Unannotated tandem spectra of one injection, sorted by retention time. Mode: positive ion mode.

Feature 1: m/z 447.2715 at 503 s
# Product m/z | INTENSITY
137.059 | 0.10
267.156 | 0.25
288.204 | 0.09
304.218 | 0.41
304.719 | 0.22
308.229 | 0.09
341.212 | 0.12
345.203 | 0.37
369.183 | 0.13
447.270 | 1.00

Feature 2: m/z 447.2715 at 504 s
# Product m/z | INTENSITY
267.157 | 0.44
288.202 | 0.11
304.215 | 0.45
304.717 | 0.25
345.203 | 0.52
346.208 | 0.09
413.159 | 0.06
445.199 | 0.06
445.285 | 0.06
447.273 | 1.00

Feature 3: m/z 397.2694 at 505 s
# Product m/z | INTENSITY
145.107 | 0.10
238.102 | 0.10
287.164 | 0.11
329.238 | 0.10
351.238 | 0.11
357.211 | 0.10
381.169 | 0.13
394.248 | 0.12
395.258 | 0.36
397.273 | 1.00

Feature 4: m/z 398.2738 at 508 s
# Product m/z | INTENSITY
147.116 | 0.36
209.149 | 0.34
223.027 | 0.34
308.357 | 0.33
331.224 | 0.34
380.169 | 0.34
391.260 | 0.35
395.256 | 0.35
396.256 | 0.61
398.274 | 1.00

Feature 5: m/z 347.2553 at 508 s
# Product m/z | INTENSITY
95.085 | 0.05
241.195 | 0.06
301.212 | 0.08
307.199 | 0.08
308.212 | 0.05
309.221 | 0.11
325.209 | 0.07
326.213 | 0.06
345.241 | 1.00
347.255 | 0.85

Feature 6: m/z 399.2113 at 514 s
# Product m/z | INTENSITY
145.103 | 0.01
156.140 | 0.01
163.150 | 0.01
243.077 | 0.01
244.083 | 0.01
286.154 | 0.01
321.239 | 0.03
322.246 | 0.01
397.273 | 0.01
399.214 | 1.00

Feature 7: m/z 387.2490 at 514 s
# Product m/z | INTENSITY
307.224 | 1.00
308.227 | 0.24
321.238 | 0.26
322.247 | 0.13
327.229 | 0.88
328.235 | 0.19
345.214 | 0.12
346.212 | 0.14
385.231 | 0.12
387.249 | 0.29

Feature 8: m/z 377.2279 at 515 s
# Product m/z | INTENSITY
156.139 | 1.00
157.140 | 0.11
307.226 | 0.13
308.232 | 0.05
360.174 | 0.05
375.229 | 0.09
377.231 | 0.08

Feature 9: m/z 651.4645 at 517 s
# Product m/z | INTENSITY
321.244 | 0.25
329.231 | 0.07
345.208 | 1.00
346.215 | 0.24
347.213 | 0.07
351.228 | 0.29
352.230 | 0.15
363.216 | 0.14
364.231 | 0.07
371.254 | 0.11

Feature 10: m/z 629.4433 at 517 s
# Product m/z | INTENSITY
163.108 | 0.12
307.227 | 0.15
321.224 | 0.18
322.235 | 0.14
345.210 | 0.75
346.210 | 0.13
347.255 | 1.00
361.179 | 0.19
363.217 | 0.12
629.442 | 0.43

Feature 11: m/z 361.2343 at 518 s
# Product m/z | INTENSITY
226.950 | 0.03
251.049 | 0.02
253.067 | 0.02
253.213 | 0.03
304.218 | 0.06
307.115 | 0.02
310.734 | 0.03
345.215 | 0.03
359.254 | 0.11
361.233 | 1.00

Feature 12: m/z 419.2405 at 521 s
# Product m/z | INTENSITY
143.093 | 0.03
209.118 | 0.03
233.115 | 0.07
307.222 | 0.05
308.226 | 0.04
351.230 | 0.04
375.198 | 0.03
378.950 | 0.03
417.283 | 0.04
419.240 | 1.00

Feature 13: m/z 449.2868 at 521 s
# Product m/z | INTENSITY
149.139 | 0.07
165.128 | 0.07
189.049 | 0.07
262.146 | 0.08
309.232 | 0.08
337.155 | 0.07
389.258 | 0.15
393.247 | 0.07
446.342 | 0.07
449.286 | 1.00

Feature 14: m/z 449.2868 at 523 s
# Product m/z | INTENSITY
157.098 | 0.07
167.080 | 0.07
175.155 | 0.07
277.142 | 0.08
279.200 | 0.07
298.199 | 0.12
304.212 | 0.11
337.156 | 0.10
389.267 | 0.13
449.288 | 1.00

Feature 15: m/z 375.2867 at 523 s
# Product m/z | INTENSITY
135.048 | 0.11
156.140 | 0.13
158.962 | 0.10
214.150 | 0.11
307.225 | 1.00
307.275 | 0.14
308.227 | 0.19
372.280 | 0.13
373.269 | 0.16
375.287 | 0.83

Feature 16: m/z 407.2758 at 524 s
# Product m/z | INTENSITY
275.168 | 0.08
279.192 | 0.07
295.148 | 0.07
307.226 | 0.32
308.224 | 0.08
321.206 | 0.06
345.202 | 0.06
369.191 | 0.08
405.319 | 0.06
407.279 | 1.00

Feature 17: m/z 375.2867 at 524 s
# Product m/z | INTENSITY
117.070 | 0.12
132.870 | 0.12
156.143 | 0.16
172.113 | 0.11
211.155 | 0.12
285.225 | 0.11
307.226 | 1.00
311.238 | 0.11
373.265 | 0.26
375.289 | 0.83

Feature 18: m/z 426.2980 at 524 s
# Product m/z | INTENSITY
149.100 | 0.08
149.133 | 0.09
225.128 | 0.09
298.213 | 0.11
304.227 | 0.11
307.225 | 0.08
347.235 | 0.10
361.243 | 0.08
386.133 | 0.12
426.298 | 1.00

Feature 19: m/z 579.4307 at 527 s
# Product m/z | INTENSITY
279.155 | 0.05
295.203 | 0.05
301.210 | 1.00
301.266 | 0.06
302.216 | 0.28
319.185 | 0.05
325.216 | 0.07
576.334 | 0.05
577.365 | 0.05
579.432 | 0.80

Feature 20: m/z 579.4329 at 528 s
# Product m/z | INTENSITY
301.211 | 1.00
302.214 | 0.22
347.261 | 0.04
577.350 | 0.05
579.432 | 0.78

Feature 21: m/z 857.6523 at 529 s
# Product m/z | INTENSITY
175.949 | 0.04
272.043 | 0.05
301.212 | 1.00
302.211 | 0.17
303.215 | 0.08
345.211 | 0.13
460.317 | 0.05
696.644 | 0.04
855.680 | 0.05
857.648 | 0.37

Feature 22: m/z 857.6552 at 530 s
# Product m/z | INTENSITY
149.056 | 0.06
301.212 | 1.00
302.213 | 0.26
345.213 | 0.13
423.257 | 0.05
579.448 | 0.06
580.422 | 0.07
601.442 | 0.08
795.539 | 0.06
857.660 | 0.33

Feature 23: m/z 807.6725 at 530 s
# Product m/z | INTENSITY
261.795 | 0.13
279.150 | 0.14
295.195 | 1.00
296.210 | 0.12
303.151 | 0.13
313.202 | 0.30
441.285 | 0.17
551.434 | 0.91
552.438 | 0.23
569.445 | 0.13

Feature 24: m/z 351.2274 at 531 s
# Product m/z | INTENSITY
82.991 | 0.09
121.100 | 0.11
145.100 | 0.09
181.128 | 0.11
213.137 | 0.09
295.195 | 0.16
331.307 | 0.10
349.193 | 0.21
349.260 | 0.13
351.226 | 1.00

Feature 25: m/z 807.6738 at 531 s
# Product m/z | INTENSITY
217.075 | 0.20
295.193 | 0.74
296.199 | 0.28
313.203 | 0.52
314.207 | 0.34
348.258 | 0.26
551.430 | 1.00
552.435 | 0.23
554.405 | 0.20
682.404 | 0.20

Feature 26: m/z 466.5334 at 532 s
# Product m/z | INTENSITY
109.100 | 0.05
260.072 | 0.07
268.297 | 0.05
285.190 | 0.05
297.126 | 0.05
307.225 | 0.07
403.091 | 0.05
449.394 | 0.05
464.314 | 0.10
466.533 | 1.00

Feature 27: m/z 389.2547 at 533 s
# Product m/z | INTENSITY
208.146 | 0.07
254.161 | 0.06
263.169 | 0.11
264.163 | 0.08
300.070 | 0.08
329.254 | 0.06
345.245 | 0.06
371.328 | 0.08
387.254 | 0.09
389.260 | 1.00

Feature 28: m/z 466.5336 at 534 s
# Product m/z | INTENSITY
147.081 | 0.04
151.072 | 0.04
151.111 | 0.05
165.133 | 0.04
244.118 | 0.04
346.281 | 0.04
400.291 | 0.04
428.402 | 0.05
463.303 | 0.06
466.533 | 1.00

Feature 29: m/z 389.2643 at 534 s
# Product m/z | INTENSITY
161.137 | 0.07
197.014 | 0.08
220.147 | 0.07
279.191 | 0.07
307.226 | 0.10
327.226 | 0.08
329.250 | 0.14
351.284 | 0.09
387.248 | 0.09
389.266 | 1.00

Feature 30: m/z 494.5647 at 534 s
# Product m/z | INTENSITY
117.065 | 0.09
135.076 | 0.07
165.092 | 0.11
165.131 | 0.08
203.102 | 0.20
242.283 | 0.09
275.162 | 0.20
394.265 | 0.12
460.338 | 0.13
494.566 | 1.00

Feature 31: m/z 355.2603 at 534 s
# Product m/z | INTENSITY
91.052 | 0.09
93.067 | 0.08
170.976 | 0.09
213.140 | 0.09
215.135 | 0.08
306.246 | 0.09
313.751 | 0.10
353.257 | 0.11
353.331 | 0.10
355.259 | 1.00

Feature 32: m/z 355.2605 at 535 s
# Product m/z | INTENSITY
129.075 | 0.08
205.139 | 0.08
207.197 | 0.08
213.137 | 0.09
237.163 | 0.08
253.210 | 0.14
276.089 | 0.09
295.197 | 0.12
313.172 | 0.11
355.262 | 1.00

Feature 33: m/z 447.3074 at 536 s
# Product m/z | INTENSITY
172.118 | 0.07
257.251 | 0.12
295.199 | 0.10
304.267 | 0.08
313.202 | 0.11
331.227 | 0.07
377.237 | 0.17
378.246 | 0.14
444.317 | 0.09
447.308 | 1.00

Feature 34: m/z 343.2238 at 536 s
# Product m/z | INTENSITY
109.102 | 0.04
149.017 | 0.04
151.077 | 0.04
193.117 | 0.04
201.100 | 0.04
254.151 | 0.04
282.124 | 0.04
323.215 | 0.06
341.266 | 0.08
343.224 | 1.00

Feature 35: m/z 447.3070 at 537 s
# Product m/z | INTENSITY
234.160 | 0.08
286.203 | 0.07
322.212 | 0.14
339.211 | 0.07
377.248 | 0.08
378.246 | 0.07
387.292 | 0.07
422.356 | 0.07
445.323 | 0.10
447.308 | 1.00

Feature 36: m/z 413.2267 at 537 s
# Product m/z | INTENSITY
165.122 | 0.13
166.139 | 0.11
173.101 | 0.08
224.149 | 0.09
260.078 | 0.18
353.248 | 0.12
369.207 | 0.10
370.198 | 0.14
371.226 | 0.22
413.225 | 1.00

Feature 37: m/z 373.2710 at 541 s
# Product m/z | INTENSITY
153.063 | 0.04
206.865 | 0.04
226.144 | 0.04
307.226 | 0.06
308.238 | 0.05
316.268 | 0.07
340.206 | 0.04
371.169 | 0.06
371.255 | 0.06
373.272 | 1.00

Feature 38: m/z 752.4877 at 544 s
# Product m/z | INTENSITY
174.087 | 0.20
380.259 | 0.24
430.239 | 0.98
431.242 | 0.22
432.256 | 0.15
467.541 | 0.15
749.503 | 0.18
749.542 | 0.20
750.499 | 0.15
752.489 | 1.00

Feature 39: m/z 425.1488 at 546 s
# Product m/z | INTENSITY
295.194 | 0.05
422.303 | 0.05
423.152 | 1.00
423.308 | 0.70
425.150 | 0.77

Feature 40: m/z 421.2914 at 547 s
# Product m/z | INTENSITY
144.965 | 0.15
195.125 | 0.13
197.129 | 0.11
263.146 | 0.10
295.151 | 0.16
295.200 | 0.11
307.224 | 0.21
343.225 | 0.12
419.292 | 0.14
421.292 | 1.00

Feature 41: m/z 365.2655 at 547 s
# Product m/z | INTENSITY
149.029 | 0.07
163.154 | 0.06
297.944 | 0.06
305.248 | 0.08
307.240 | 0.05
309.231 | 0.06
325.235 | 0.05
339.227 | 0.06
363.250 | 0.14
365.266 | 1.00

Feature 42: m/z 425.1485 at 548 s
# Product m/z | INTENSITY
111.115 | 0.04
175.999 | 0.04
267.171 | 0.05
288.922 | 0.06
296.190 | 0.04
327.234 | 0.05
423.151 | 0.89
423.307 | 0.32
423.342 | 0.32
425.148 | 1.00

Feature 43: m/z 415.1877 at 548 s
# Product m/z | INTENSITY
116.054 | 0.07
172.116 | 0.19
174.127 | 0.03
191.104 | 0.03
335.254 | 0.06
353.245 | 0.03
356.256 | 0.03
395.366 | 0.03
413.267 | 0.08
415.190 | 1.00

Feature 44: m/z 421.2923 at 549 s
# Product m/z | INTENSITY
280.235 | 0.18
291.239 | 0.15
294.178 | 0.24
326.148 | 0.15
343.221 | 0.22
384.285 | 0.16
385.773 | 0.17
418.175 | 0.20
419.185 | 0.19
421.293 | 1.00

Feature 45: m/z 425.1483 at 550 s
# Product m/z | INTENSITY
100.969 | 0.11
167.139 | 0.11
204.903 | 0.15
238.077 | 0.11
288.915 | 0.16
380.272 | 0.11
422.226 | 0.13
423.150 | 0.67
423.345 | 1.00
425.148 | 0.99

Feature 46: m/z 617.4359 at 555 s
# Product m/z | INTENSITY
279.193 | 0.15
291.265 | 0.23
307.226 | 0.41
309.228 | 0.18
335.254 | 0.23
343.228 | 0.21
347.232 | 0.27
361.236 | 0.24
362.230 | 0.14
617.435 | 1.00

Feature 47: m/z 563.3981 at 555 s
# Product m/z | INTENSITY
256.261 | 0.23
315.191 | 1.00
343.224 | 0.27
347.242 | 0.23
395.208 | 0.51
396.215 | 0.15
515.371 | 0.85
516.370 | 0.78
561.369 | 0.29
563.401 | 0.55

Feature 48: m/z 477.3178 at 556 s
# Product m/z | INTENSITY
139.152 | 0.07
235.138 | 0.09
236.994 | 0.07
271.210 | 0.07
291.146 | 0.10
329.246 | 0.11
373.236 | 0.10
458.542 | 0.08
475.311 | 0.18
477.314 | 1.00

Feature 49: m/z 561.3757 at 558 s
# Product m/z | INTENSITY
275.160 | 0.49
315.193 | 0.90
316.198 | 0.28
343.224 | 0.23
344.231 | 0.12
361.242 | 0.12
395.214 | 0.21
515.370 | 1.00
516.373 | 0.49
561.377 | 0.39

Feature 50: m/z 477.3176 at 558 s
# Product m/z | INTENSITY
75.083 | 0.08
145.090 | 0.09
168.067 | 0.10
175.108 | 0.10
225.154 | 0.08
279.217 | 0.08
307.227 | 0.12
417.292 | 0.11
475.321 | 0.27
477.319 | 1.00

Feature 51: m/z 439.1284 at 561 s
# Product m/z | INTENSITY
182.943 | 0.03
184.941 | 0.05
277.178 | 0.16
278.184 | 0.03
437.131 | 0.81
439.130 | 1.00

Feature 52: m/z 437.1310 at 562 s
# Product m/z | INTENSITY
135.118 | 0.02
158.997 | 0.02
177.163 | 0.02
182.943 | 0.03
184.940 | 0.03
195.174 | 0.02
277.178 | 0.18
278.181 | 0.03
309.210 | 0.01
437.132 | 1.00

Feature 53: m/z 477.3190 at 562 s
# Product m/z | INTENSITY
123.114 | 0.03
177.170 | 0.03
235.206 | 0.03
417.301 | 0.09
418.297 | 0.03
429.371 | 0.03
437.131 | 0.05
457.408 | 0.06
475.412 | 0.06
477.321 | 1.00

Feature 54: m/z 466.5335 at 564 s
# Product m/z | INTENSITY
186.980 | 0.05
203.010 | 0.04
242.285 | 0.05
279.211 | 0.05
291.144 | 0.05
298.316 | 0.05
364.299 | 0.05
372.301 | 0.05
450.396 | 0.06
466.535 | 1.00

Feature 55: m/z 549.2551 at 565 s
# Product m/z | INTENSITY
273.118 | 0.08
280.168 | 0.08
294.133 | 0.08
295.226 | 0.13
361.277 | 0.08
391.193 | 0.08
445.240 | 0.08
547.352 | 0.13
547.393 | 0.11
549.255 | 1.00

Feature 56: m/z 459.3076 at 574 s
# Product m/z | INTENSITY
179.106 | 0.10
236.138 | 0.09
267.168 | 0.09
279.197 | 0.09
315.191 | 0.37
316.196 | 0.14
326.738 | 0.10
361.231 | 0.22
457.343 | 0.19
459.308 | 1.00

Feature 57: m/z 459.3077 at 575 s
# Product m/z | INTENSITY
309.215 | 0.05
315.194 | 0.27
316.196 | 0.05
343.228 | 0.07
345.246 | 0.05
361.235 | 0.24
362.236 | 0.15
441.361 | 0.06
457.342 | 0.08
459.309 | 1.00

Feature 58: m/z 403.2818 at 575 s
# Product m/z | INTENSITY
185.159 | 0.05
269.169 | 0.04
307.225 | 0.05
342.364 | 0.03
363.274 | 0.04
384.172 | 0.04
387.334 | 0.04
401.110 | 0.04
401.288 | 0.06
403.283 | 1.00

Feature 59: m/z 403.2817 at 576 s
# Product m/z | INTENSITY
115.041 | 0.05
121.131 | 0.04
207.139 | 0.05
261.174 | 0.05
353.205 | 0.04
354.156 | 0.05
365.283 | 0.04
384.347 | 0.05
400.371 | 0.04
403.282 | 1.00

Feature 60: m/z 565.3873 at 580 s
# Product m/z | INTENSITY
226.946 | 0.12
275.161 | 0.57
362.924 | 0.15
418.753 | 0.13
430.910 | 0.18
517.386 | 0.41
518.388 | 0.42
563.370 | 0.21
563.610 | 0.13
565.383 | 1.00

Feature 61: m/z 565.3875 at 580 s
# Product m/z | INTENSITY
226.951 | 0.26
275.160 | 0.60
276.167 | 0.24
345.241 | 0.16
346.215 | 0.15
346.245 | 0.21
517.389 | 0.75
518.394 | 0.24
563.403 | 0.18
565.391 | 1.00

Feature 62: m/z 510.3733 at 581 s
# Product m/z | INTENSITY
137.101 | 0.11
143.146 | 0.12
294.219 | 0.14
342.182 | 0.50
358.235 | 0.11
444.347 | 0.11
485.214 | 0.11
507.307 | 0.18
508.581 | 1.00
510.374 | 0.35

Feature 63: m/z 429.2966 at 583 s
# Product m/z | INTENSITY
117.067 | 0.08
125.095 | 0.08
128.066 | 0.08
133.042 | 0.07
159.969 | 0.08
226.951 | 0.21
227.952 | 0.09
239.064 | 0.07
409.768 | 0.08
429.299 | 1.00

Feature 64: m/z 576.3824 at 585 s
# Product m/z | INTENSITY
213.088 | 0.09
259.164 | 0.10
279.213 | 0.09
299.124 | 0.09
366.250 | 0.10
368.875 | 0.09
573.416 | 0.41
574.311 | 0.12
574.404 | 0.19
576.384 | 1.00

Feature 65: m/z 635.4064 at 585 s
# Product m/z | INTENSITY
158.967 | 0.16
215.100 | 0.19
226.950 | 0.13
233.159 | 0.13
307.228 | 0.13
351.744 | 0.13
362.926 | 0.23
430.917 | 0.13
633.412 | 0.20
635.401 | 1.00

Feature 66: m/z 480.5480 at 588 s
# Product m/z | INTENSITY
163.146 | 0.09
173.044 | 0.09
225.044 | 0.09
228.269 | 0.10
238.133 | 0.09
263.101 | 0.12
407.335 | 0.09
463.804 | 0.09
477.321 | 0.14
480.551 | 1.00

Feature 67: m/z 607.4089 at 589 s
# Product m/z | INTENSITY
205.087 | 0.22
220.110 | 0.24
275.164 | 0.15
323.222 | 0.17
429.252 | 0.15
604.443 | 0.36
604.502 | 0.14
605.395 | 0.23
605.445 | 0.27
607.410 | 1.00

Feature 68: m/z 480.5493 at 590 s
# Product m/z | INTENSITY
90.976 | 0.09
100.095 | 0.09
106.074 | 0.11
133.065 | 0.09
165.055 | 0.09
297.217 | 0.09
323.223 | 0.10
477.194 | 0.14
477.320 | 0.10
480.550 | 1.00

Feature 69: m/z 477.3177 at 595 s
# Product m/z | INTENSITY
133.090 | 0.72
151.119 | 0.48
184.887 | 0.56
186.964 | 0.51
190.054 | 0.55
197.126 | 0.51
226.880 | 0.73
475.320 | 1.00
475.483 | 0.51
477.315 | 0.92

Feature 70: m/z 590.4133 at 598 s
# Product m/z | INTENSITY
235.126 | 0.22
275.161 | 0.27
307.223 | 1.00
308.227 | 0.30
344.233 | 0.16
473.369 | 0.13
543.402 | 0.36
544.402 | 0.12
573.471 | 0.15
587.394 | 0.21

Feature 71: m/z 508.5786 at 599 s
# Product m/z | INTENSITY
124.117 | 0.08
296.172 | 0.16
337.282 | 0.08
342.184 | 0.10
352.253 | 0.08
352.767 | 0.08
471.278 | 0.08
506.338 | 0.12
506.571 | 0.10
508.577 | 1.00

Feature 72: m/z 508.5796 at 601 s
# Product m/z | INTENSITY
173.141 | 0.06
179.076 | 0.07
284.338 | 0.07
318.228 | 0.06
340.008 | 0.06
342.190 | 0.08
466.186 | 0.06
475.783 | 0.07
506.328 | 0.12
508.579 | 1.00

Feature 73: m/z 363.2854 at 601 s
# Product m/z | INTENSITY
158.968 | 0.09
226.954 | 0.36
255.900 | 0.09
305.234 | 0.10
306.167 | 0.09
306.247 | 0.09
320.298 | 0.09
323.236 | 0.12
360.363 | 0.09
363.288 | 1.00

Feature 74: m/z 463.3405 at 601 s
# Product m/z | INTENSITY
117.074 | 0.35
176.118 | 0.34
177.126 | 0.35
243.029 | 0.35
275.160 | 0.58
280.279 | 0.42
302.233 | 0.39
362.240 | 0.45
367.234 | 0.38
461.317 | 1.00

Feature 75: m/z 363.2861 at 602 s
# Product m/z | INTENSITY
158.963 | 0.07
207.180 | 0.05
226.949 | 0.07
235.151 | 0.06
250.177 | 0.04
259.905 | 0.07
279.194 | 0.05
305.259 | 0.06
361.236 | 0.10
363.286 | 1.00

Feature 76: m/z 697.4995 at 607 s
# Product m/z | INTENSITY
307.225 | 1.00
308.228 | 0.24
413.267 | 0.37
414.268 | 0.11

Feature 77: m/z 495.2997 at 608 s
# Product m/z | INTENSITY
108.084 | 0.03
206.970 | 0.03
226.951 | 0.04
273.121 | 0.04
413.263 | 0.05
414.269 | 0.08
449.214 | 0.03
456.184 | 0.03
492.556 | 0.06
495.299 | 1.00

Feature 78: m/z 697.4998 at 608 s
# Product m/z | INTENSITY
301.142 | 0.06
307.225 | 1.00
308.227 | 0.16
413.266 | 0.33
414.270 | 0.08

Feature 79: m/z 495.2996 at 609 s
# Product m/z | INTENSITY
75.048 | 0.02
108.080 | 0.04
140.144 | 0.03
223.860 | 0.03
243.291 | 0.02
414.261 | 0.03
429.234 | 0.04
453.781 | 0.03
492.539 | 0.03
495.299 | 1.00

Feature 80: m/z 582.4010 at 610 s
# Product m/z | INTENSITY
188.106 | 0.09
195.103 | 0.09
199.144 | 0.08
281.172 | 0.08
413.264 | 0.17
517.264 | 0.08
568.293 | 0.10
580.440 | 0.14
580.626 | 0.09
582.403 | 1.00

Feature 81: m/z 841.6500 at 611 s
# Product m/z | INTENSITY
158.965 | 0.10
184.073 | 0.11
381.274 | 0.09
413.266 | 1.00
414.270 | 0.43
451.279 | 0.16
451.377 | 0.75
452.288 | 0.13
452.377 | 0.25
547.297 | 0.09

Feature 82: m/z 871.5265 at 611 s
# Product m/z | INTENSITY
413.264 | 1.00
414.269 | 0.46
480.553 | 0.38
481.331 | 0.17
481.366 | 0.21
482.257 | 0.13
483.290 | 0.12
483.331 | 0.14
486.386 | 0.10
868.536 | 0.11

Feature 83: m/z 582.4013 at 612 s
# Product m/z | INTENSITY
139.070 | 0.08
158.967 | 0.10
160.088 | 0.09
226.951 | 0.10
295.976 | 0.08
329.170 | 0.14
508.355 | 0.08
580.300 | 0.11
580.396 | 0.08
582.399 | 1.00

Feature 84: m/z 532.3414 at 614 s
# Product m/z | INTENSITY
128.957 | 0.05
207.211 | 0.06
348.095 | 0.05
423.338 | 0.06
529.270 | 0.05
529.379 | 0.05
529.819 | 0.07
530.323 | 0.14
530.371 | 0.07
532.342 | 1.00

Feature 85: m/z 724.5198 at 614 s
# Product m/z | INTENSITY
301.139 | 0.13
413.265 | 1.00
414.269 | 0.38
415.275 | 0.10
508.358 | 0.05
724.514 | 0.12

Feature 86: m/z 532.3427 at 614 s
# Product m/z | INTENSITY
222.157 | 0.04
226.953 | 0.10
227.952 | 0.04
343.230 | 0.05
495.311 | 0.06
498.886 | 0.04
529.273 | 0.05
529.316 | 0.05
529.393 | 0.05
532.345 | 1.00

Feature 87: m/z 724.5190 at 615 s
# Product m/z | INTENSITY
226.950 | 0.05
301.140 | 0.10
335.257 | 0.04
345.235 | 0.05
413.266 | 1.00
414.270 | 0.41
415.275 | 0.12
556.327 | 0.10
557.335 | 0.12
724.518 | 0.18

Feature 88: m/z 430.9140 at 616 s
# Product m/z | INTENSITY
122.055 | 0.18
158.963 | 0.25
226.951 | 1.00
252.876 | 0.19
331.258 | 0.32
362.928 | 0.16
428.242 | 0.12
428.327 | 0.16
429.243 | 0.40
429.310 | 0.28

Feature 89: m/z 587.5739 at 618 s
# Product m/z | INTENSITY
123.118 | 0.21
127.153 | 0.13
151.147 | 0.18
275.162 | 0.44
307.230 | 0.15
313.249 | 0.13
351.221 | 0.12
545.417 | 0.17
585.386 | 0.20
587.579 | 1.00

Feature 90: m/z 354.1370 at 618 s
# Product m/z | INTENSITY
165.978 | 0.29
166.984 | 0.11
169.984 | 0.10
189.068 | 0.09
199.966 | 1.00
201.962 | 0.20
314.191 | 0.34
315.194 | 0.10
316.182 | 0.21
352.350 | 0.12

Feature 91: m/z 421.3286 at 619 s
# Product m/z | INTENSITY
119.087 | 0.05
123.115 | 0.05
147.117 | 0.06
155.089 | 0.05
157.100 | 0.05
321.152 | 0.05
361.304 | 0.11
419.220 | 0.05
419.308 | 0.07
421.329 | 1.00

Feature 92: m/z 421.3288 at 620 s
# Product m/z | INTENSITY
225.121 | 0.02
226.949 | 0.03
307.220 | 0.02
360.072 | 0.02
361.308 | 0.07
362.308 | 0.03
414.270 | 0.03
419.266 | 0.03
419.305 | 0.10
421.329 | 1.00

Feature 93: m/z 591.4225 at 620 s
# Product m/z | INTENSITY
275.157 | 0.08
284.297 | 0.16
307.223 | 0.33
308.230 | 0.14
346.253 | 0.10
545.417 | 0.12
588.589 | 0.18
589.434 | 0.09
589.590 | 0.11
591.423 | 1.00

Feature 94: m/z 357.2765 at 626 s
# Product m/z | INTENSITY
166.981 | 0.06
199.970 | 0.13
200.967 | 0.05
201.964 | 0.09
288.937 | 0.05
314.192 | 0.07
338.237 | 0.04
355.216 | 0.06
355.270 | 0.08
357.277 | 1.00

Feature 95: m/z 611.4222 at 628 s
# Product m/z | INTENSITY
158.963 | 0.11
160.120 | 0.09
187.117 | 0.09
339.258 | 0.12
372.169 | 0.09
608.341 | 0.12
609.354 | 0.13
609.400 | 0.09
609.474 | 0.12
611.423 | 1.00

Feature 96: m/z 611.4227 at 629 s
# Product m/z | INTENSITY
214.158 | 0.10
226.952 | 0.13
243.180 | 0.11
304.003 | 0.11
336.928 | 0.11
359.222 | 0.25
600.460 | 0.11
608.343 | 0.11
609.387 | 0.11
611.423 | 1.00

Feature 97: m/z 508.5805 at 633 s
# Product m/z | INTENSITY
140.144 | 0.07
184.885 | 0.07
212.011 | 0.06
226.952 | 0.08
235.126 | 0.05
371.173 | 0.05
468.200 | 0.19
469.203 | 0.08
470.198 | 0.09
508.581 | 1.00

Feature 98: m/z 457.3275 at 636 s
# Product m/z | INTENSITY
131.963 | 0.08
159.004 | 0.08
174.900 | 0.09
182.087 | 0.07
184.894 | 0.15
185.080 | 0.09
299.073 | 0.08
307.229 | 0.11
454.277 | 0.08
457.330 | 1.00

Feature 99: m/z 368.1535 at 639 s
# Product m/z | INTENSITY
165.978 | 0.21
166.985 | 0.18
199.965 | 1.00
200.966 | 0.09
201.962 | 0.14
368.149 | 0.07

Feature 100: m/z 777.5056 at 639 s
# Product m/z | INTENSITY
226.950 | 0.08
226.979 | 0.12
249.109 | 0.09
290.339 | 0.08
307.236 | 0.10
318.177 | 0.10
320.873 | 0.08
523.595 | 0.12
775.500 | 0.09
777.503 | 1.00

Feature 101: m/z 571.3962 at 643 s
# Product m/z | INTENSITY
129.070 | 0.21
443.277 | 0.25
444.283 | 0.36
445.273 | 0.15
501.339 | 0.14
569.306 | 0.26
569.377 | 0.14
569.404 | 0.32
569.453 | 0.25
571.397 | 1.00

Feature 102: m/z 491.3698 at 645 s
# Product m/z | INTENSITY
151.172 | 0.11
242.278 | 0.15
242.299 | 0.11
270.320 | 0.15
318.131 | 0.11
453.776 | 0.11
454.234 | 0.20
486.288 | 0.12
489.328 | 0.11
491.369 | 1.00

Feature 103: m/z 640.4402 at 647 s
# Product m/z | INTENSITY
158.139 | 0.08
212.104 | 0.08
361.236 | 0.28
421.270 | 0.20
422.279 | 0.12
459.147 | 0.08
477.342 | 0.09
637.439 | 0.20
638.463 | 0.13
640.443 | 1.00

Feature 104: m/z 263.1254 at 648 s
# Product m/z | INTENSITY
128.975 | 0.06
129.987 | 0.07
173.104 | 0.06
174.985 | 0.06
233.150 | 0.06
239.846 | 0.05
242.873 | 0.06
243.060 | 0.05
261.130 | 0.50
263.125 | 1.00

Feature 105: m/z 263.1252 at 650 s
# Product m/z | INTENSITY
165.087 | 0.10
195.097 | 0.10
219.035 | 0.07
234.078 | 0.07
261.131 | 1.00
261.222 | 0.11
263.126 | 0.58

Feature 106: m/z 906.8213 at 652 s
# Product m/z | INTENSITY
226.947 | 0.16
362.928 | 0.18
430.919 | 0.12
441.299 | 1.00
442.302 | 0.50
443.304 | 0.09
485.354 | 0.12
498.901 | 0.09
770.850 | 0.09
839.490 | 0.09

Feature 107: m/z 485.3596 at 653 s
# Product m/z | INTENSITY
172.121 | 0.09
427.369 | 0.12
441.298 | 0.15
442.303 | 0.12
443.296 | 0.08
444.372 | 0.08
445.363 | 0.09
482.557 | 0.10
483.342 | 0.18
485.359 | 1.00

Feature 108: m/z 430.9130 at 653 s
# Product m/z | INTENSITY
158.964 | 0.29
206.198 | 0.09
226.951 | 1.00
266.108 | 0.09
313.287 | 0.10
362.928 | 0.14
392.765 | 0.10
428.303 | 0.13
428.353 | 0.10
429.327 | 0.56

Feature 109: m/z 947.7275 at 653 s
# Product m/z | INTENSITY
159.967 | 0.10
226.948 | 0.13
310.208 | 0.09
468.348 | 0.12
483.338 | 0.09
485.359 | 1.00
486.366 | 0.50
529.448 | 0.11
739.141 | 0.10
785.664 | 0.10

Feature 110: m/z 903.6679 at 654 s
# Product m/z | INTENSITY
158.964 | 0.07
226.951 | 0.22
362.934 | 0.13
388.858 | 0.07
441.297 | 1.00
442.300 | 0.24
634.876 | 0.06
770.841 | 0.08
839.494 | 0.07
901.623 | 0.07

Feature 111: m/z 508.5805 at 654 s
# Product m/z | INTENSITY
125.135 | 0.06
235.138 | 0.05
271.242 | 0.05
390.265 | 0.05
414.779 | 0.05
441.297 | 0.14
442.299 | 0.05
469.408 | 0.05
505.366 | 0.10
508.581 | 1.00

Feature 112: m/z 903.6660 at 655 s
# Product m/z | INTENSITY
226.951 | 0.43
265.161 | 0.12
438.500 | 0.14
441.297 | 1.00
442.298 | 0.21
489.329 | 0.24
498.910 | 0.13
634.890 | 0.11
702.866 | 0.18
839.481 | 0.11

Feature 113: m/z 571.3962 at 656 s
# Product m/z | INTENSITY
117.108 | 0.06
443.279 | 0.17
444.283 | 0.09
457.287 | 0.08
471.274 | 0.17
472.278 | 0.06
568.407 | 0.06
569.311 | 0.17
569.413 | 0.06
571.396 | 1.00

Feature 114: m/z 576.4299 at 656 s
# Product m/z | INTENSITY
149.136 | 0.25
191.032 | 0.24
306.899 | 0.25
319.224 | 0.46
327.228 | 0.27
389.271 | 0.22
441.290 | 0.24
573.408 | 0.45
574.400 | 0.20
576.435 | 1.00

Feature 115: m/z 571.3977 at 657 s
# Product m/z | INTENSITY
226.958 | 0.10
293.210 | 0.09
319.225 | 0.12
359.226 | 0.11
443.276 | 0.25
471.267 | 0.10
569.307 | 0.10
569.417 | 0.13
569.453 | 0.09
571.396 | 1.00

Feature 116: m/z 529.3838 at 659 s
# Product m/z | INTENSITY
132.092 | 0.10
203.103 | 0.40
226.950 | 0.19
275.163 | 0.19
281.215 | 0.10
345.236 | 0.19
347.249 | 0.12
487.367 | 0.10
527.372 | 0.21
529.382 | 1.00

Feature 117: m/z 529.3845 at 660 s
# Product m/z | INTENSITY
158.963 | 0.19
203.103 | 0.42
226.951 | 0.35
275.166 | 0.21
279.186 | 0.13
346.243 | 0.16
347.253 | 0.19
487.372 | 0.16
527.376 | 0.26
529.383 | 1.00

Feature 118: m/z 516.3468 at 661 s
# Product m/z | INTENSITY
133.100 | 0.07
212.108 | 0.18
235.132 | 0.11
311.931 | 0.06
327.232 | 0.43
328.230 | 0.13
329.234 | 0.08
514.367 | 0.08
514.533 | 0.12
516.348 | 1.00

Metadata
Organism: Cyanobacteria
MS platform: maXis
Preparation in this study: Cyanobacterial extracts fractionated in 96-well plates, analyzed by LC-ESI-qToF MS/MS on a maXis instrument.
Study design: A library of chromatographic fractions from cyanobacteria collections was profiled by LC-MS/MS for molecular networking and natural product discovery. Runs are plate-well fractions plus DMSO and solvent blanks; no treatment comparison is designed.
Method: LC-ESI-qToF MS/MS, maXis
Title: Cyanobacteria
